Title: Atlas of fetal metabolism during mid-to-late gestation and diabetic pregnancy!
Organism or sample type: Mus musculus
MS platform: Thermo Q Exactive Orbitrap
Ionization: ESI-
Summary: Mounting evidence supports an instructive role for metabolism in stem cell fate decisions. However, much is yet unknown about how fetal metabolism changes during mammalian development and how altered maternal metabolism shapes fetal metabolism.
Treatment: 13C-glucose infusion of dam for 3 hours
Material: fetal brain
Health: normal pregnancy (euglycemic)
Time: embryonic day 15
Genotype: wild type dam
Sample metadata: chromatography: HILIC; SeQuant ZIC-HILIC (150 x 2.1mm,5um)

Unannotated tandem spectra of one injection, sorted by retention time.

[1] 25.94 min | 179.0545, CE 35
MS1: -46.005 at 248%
59.9731 (31);
83.9076 (32);
87.0072 (43);
161.0443 (46);
179.0548 (100)

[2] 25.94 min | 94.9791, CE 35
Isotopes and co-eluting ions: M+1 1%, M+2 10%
76.9685 (100);
94.9791 (65)

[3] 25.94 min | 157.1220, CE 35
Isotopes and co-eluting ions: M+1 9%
75.0668 (2);
83.0485 (3);
90.9698 (6);
102.0208 (3);
113.0593 (13);
150.0724 (2);
157.1221 (100)

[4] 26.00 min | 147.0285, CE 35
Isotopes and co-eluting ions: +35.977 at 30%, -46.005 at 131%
55.9452 (63);
59.0124 (73);
66.0748 (72);
147.0281 (100)

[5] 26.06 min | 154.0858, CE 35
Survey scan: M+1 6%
127.0247 (10);
127.0749 (8);
149.8583 (6);
154.0862 (100)

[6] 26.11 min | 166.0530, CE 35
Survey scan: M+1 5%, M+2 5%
68.9943 (6);
79.9558 (39);
80.9637 (3);
122.0316 (1);
122.9660 (1);
166.0529 (100)

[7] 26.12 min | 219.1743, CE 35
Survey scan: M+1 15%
219.0948 (1);
219.1161 (1);
219.1746 (100);
219.2106 (1);
219.2169 (1);
219.2661 (1)

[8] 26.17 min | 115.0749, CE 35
59.0124 (9);
68.9943 (14);
71.0124 (100);
71.0487 (18);
115.0752 (67)

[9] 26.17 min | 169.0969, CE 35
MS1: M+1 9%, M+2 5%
59.8975 (3);
71.0123 (8);
82.0280 (3);
125.0956 (6);
169.0969 (100)

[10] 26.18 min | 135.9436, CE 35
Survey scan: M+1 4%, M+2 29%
58.0753 (2);
90.1257 (2);
94.9791 (3);
109.9406 (100);
135.9436 (69)

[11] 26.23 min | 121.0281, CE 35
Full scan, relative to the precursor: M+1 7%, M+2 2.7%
53.0730 (7);
79.9558 (9);
93.0330 (46);
94.9917 (19);
121.0281 (100)

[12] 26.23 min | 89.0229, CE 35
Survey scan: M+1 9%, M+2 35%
59.0125 (4);
71.0123 (5);
73.0099 (7);
89.0230 (100)

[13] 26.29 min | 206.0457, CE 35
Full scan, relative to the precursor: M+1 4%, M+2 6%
59.0865 (2);
69.0208 (1);
79.9560 (6);
166.0530 (100)

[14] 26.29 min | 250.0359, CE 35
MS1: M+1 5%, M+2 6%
79.9558 (4);
165.8176 (2);
166.0530 (100)

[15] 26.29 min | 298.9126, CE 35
63.0671 (4);
134.1673 (4);
166.0533 (7);
214.9130 (24);
232.9240 (14);
259.1061 (5);
280.9022 (100);
298.9127 (18)

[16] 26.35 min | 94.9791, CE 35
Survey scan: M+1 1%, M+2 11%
76.9484 (1);
76.9685 (100);
94.9791 (68)

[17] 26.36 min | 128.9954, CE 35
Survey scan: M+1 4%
57.9670 (2);
58.9924 (90);
68.9943 (80);
73.0278 (3);
85.0279 (8);
94.0034 (3);
119.8966 (3);
128.9954 (100)

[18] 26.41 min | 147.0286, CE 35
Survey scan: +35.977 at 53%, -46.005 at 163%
51.0722 (58);
58.6970 (52);
71.3107 (63);
71.7468 (61);
72.5387 (69);
75.3819 (61);
76.1126 (70);
79.6739 (79);
83.2127 (68);
130.2206 (67);
147.0280 (100)

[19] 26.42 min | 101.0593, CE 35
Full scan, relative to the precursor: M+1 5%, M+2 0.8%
57.0332 (84);
59.0125 (100);
59.0237 (16);
60.0077 (61);
70.0345 (13)

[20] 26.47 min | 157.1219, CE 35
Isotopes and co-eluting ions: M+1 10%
90.9698 (9);
113.0593 (10);
157.1220 (100)

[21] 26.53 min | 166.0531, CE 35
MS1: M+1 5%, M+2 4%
68.9943 (5);
79.9559 (38);
80.9637 (3);
122.9660 (1);
140.9766 (1);
166.0529 (100)

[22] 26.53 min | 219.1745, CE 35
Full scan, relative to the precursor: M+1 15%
219.0829 (1);
219.1159 (1);
219.1745 (100);
219.2171 (1);
219.2537 (1)

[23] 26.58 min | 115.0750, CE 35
59.0126 (9);
68.9944 (9);
71.0124 (100);
71.0490 (18);
115.0749 (70)

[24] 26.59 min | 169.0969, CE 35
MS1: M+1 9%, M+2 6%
54.0135 (2);
71.0122 (8);
77.9683 (2);
119.9355 (2);
125.0959 (4);
140.0697 (3);
153.0906 (2);
169.0969 (100)

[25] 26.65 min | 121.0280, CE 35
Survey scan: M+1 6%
79.9560 (12);
93.0331 (45);
94.9916 (23);
121.0280 (100)

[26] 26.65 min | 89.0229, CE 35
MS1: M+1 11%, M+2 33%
58.0289 (3);
73.0100 (5);
89.0230 (100)

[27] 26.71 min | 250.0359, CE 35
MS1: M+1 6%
63.0184 (2);
65.0818 (2);
79.9559 (3);
103.9889 (2);
120.1080 (1);
137.0223 (2);
152.0336 (2);
165.9975 (2);
166.0530 (100);
206.0452 (2)

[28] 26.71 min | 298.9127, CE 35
54.0291 (4);
153.1030 (4);
214.9134 (20);
232.9239 (18);
259.1060 (9);
280.9025 (100);
298.9136 (17)

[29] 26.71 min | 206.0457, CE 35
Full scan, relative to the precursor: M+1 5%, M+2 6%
56.9944 (2);
79.9559 (6);
163.1125 (1);
166.0530 (100);
193.0562 (1)

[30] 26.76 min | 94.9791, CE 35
76.9685 (100);
94.9791 (77)
